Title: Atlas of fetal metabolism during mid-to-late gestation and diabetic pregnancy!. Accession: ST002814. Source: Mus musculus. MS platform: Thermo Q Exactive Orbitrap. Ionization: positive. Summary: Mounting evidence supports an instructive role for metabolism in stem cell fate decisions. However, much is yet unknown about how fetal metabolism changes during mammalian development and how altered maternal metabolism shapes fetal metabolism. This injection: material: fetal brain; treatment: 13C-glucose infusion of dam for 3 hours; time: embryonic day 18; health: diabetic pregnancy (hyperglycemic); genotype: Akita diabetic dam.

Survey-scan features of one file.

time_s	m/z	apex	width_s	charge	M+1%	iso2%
201	184.0965	8.7e4	64	-	-	-
201	220.0790	7.9e4	32	-	-	-
201	257.1124	3.6e4	48	-	-	-
201	322.9092	1.3e4	64	-	-	-
201	212.1183	1.3e4	35	-	-	-
201	313.1334	1.3e4	35	-	-	-
201	277.0943	1.2e4	57	-	-	-
201	81.0452	1.2e4	92	-	-	-
201	313.9824	9.9e3	22	-	-	-
204	479.1908	5.1e4	45	1	31	-
204	390.2224	2.8e4	51	-	-	-
204	269.1002	2.1e4	45	-	-	-
204	134.0599	1.7e4	19	-	-	-
204	372.0767	1.4e4	38	-	-	-
204	279.1007	1.3e4	35	-	-	-
204	212.1485	1.1e4	38	-	-	-
204	438.3775	1.0e4	29	-	-	-
207	246.1138	1.0e5	51	-	-	-
207	220.1062	9.6e4	51	-	-	-
207	220.1086	9.3e4	45	-	-	-
207	220.2039	9.2e4	57	-	-	-
207	220.0297	9.0e4	41	-	-	-
207	220.1030	4.1e4	57	-	-	-
207	220.0723	2.7e4	45	-	-	-
207	251.0770	2.0e4	35	-	-	-
207	220.0965	1.9e4	25	-	-	-
207	175.1075	1.9e4	80	-	-	-
207	265.1751	1.7e4	45	-	-	-
207	271.1132	1.7e4	38	-	-	-
207	273.1437	1.3e4	48	-	-	-
207	166.0497	1.3e4	45	-	-	-
207	454.1890	1.0e4	29	-	-	-
207	394.3513	9.7e3	16	-	-	-
207	172.0602	9.6e3	19	-	-	-
207	157.1221	9.0e3	16	-	-	-
210	220.1533	1.1e5	41	-	-	-
210	324.0907	7.5e4	51	-	-	-
210	182.0558	6.5e4	41	-	-	-
210	245.0949	4.9e4	51	-	-	-
210	342.2013	4.4e4	115	-	-	-
210	346.0724	2.7e4	45	-	-	-
210	135.0754	2.3e4	45	-	-	-
210	98.0234	2.1e4	51	-	-	-
210	189.1483	2.0e4	140	-	-	-
210	220.0892	1.9e4	25	-	-	-
210	227.1020	1.6e4	96	-	-	-
210	194.1383	1.3e4	70	-	-	-
210	197.1280	1.3e4	38	-	-	-
210	191.0481	1.3e4	35	-	-	-
210	311.1261	1.3e4	54	-	-	-
210	255.1445	1.2e4	35	-	-	-
210	268.1515	1.2e4	29	-	-	-
210	104.0824	1.2e4	54	-	-	-
210	274.2732	1.0e4	61	-	-	-
210	118.1002	8.0e3	19	-	-	-
213	222.1213	1.3e5	51	-	-	-
213	90.0554	6.1e4	48	-	-	-
213	242.1123	5.6e4	44	-	-	-
213	391.9596	2.0e4	77	-	-	-
213	346.1600	1.4e4	60	-	-	-
213	88.0220	1.2e4	35	-	-	-
213	183.0763	1.2e4	35	-	-	-
213	122.0600	1.1e4	54	-	-	-
213	215.1636	9.6e3	29	-	-	-
217	220.2069	5.6e4	45	-	-	-
217	182.0478	5.4e4	45	-	-	-
217	164.0826	1.8e4	54	-	-	-
217	227.9698	1.2e4	19	-	-	-
217	235.1688	1.1e4	22	-	-	-
217	392.2863	9.6e3	32	-	-	-
220	245.1490	1.8e5	57	1	12	-
220	146.0809	1.2e5	51	1	10	11
220	192.0863	1.1e5	41	1	17	-
220	114.0549	1.1e5	25	-	-	-
220	190.0142	7.8e4	38	-	-	-
220	126.0219	3.7e4	35	-	-	-
220	401.1013	3.6e4	29	-	-	-
220	205.1182	2.4e4	44	-	-	-
220	166.0777	2.0e4	16	-	-	-
220	234.9819	2.0e4	32	-	-	-
220	213.0518	1.6e4	25	-	-	-
220	212.0677	1.4e4	25	-	-	-
220	240.0839	1.4e4	25	-	-	-
220	176.0703	1.4e4	19	-	-	-
220	330.2016	1.1e4	51	-	-	-
220	209.0589	9.9e3	19	-	-	-
220	117.0700	8.7e3	38	-	-	-
223	171.0761	1.0e5	45	-	-	-
223	215.1387	7.9e4	22	-	-	-
223	185.0589	5.9e4	32	-	-	-
223	200.0915	5.8e4	44	-	-	-
223	211.9960	5.4e4	29	-	-	-
223	276.1798	5.2e4	83	-	-	-
223	221.1483	3.1e4	44	-	-	-
223	188.0374	2.5e4	38	-	-	-
223	195.0964	2.5e4	44	-	-	-
223	246.1444	2.5e4	54	-	-	-
223	258.1694	2.5e4	22	-	-	-
223	214.0684	2.0e4	41	-	-	-
223	166.0605	2.0e4	13	-	-	-
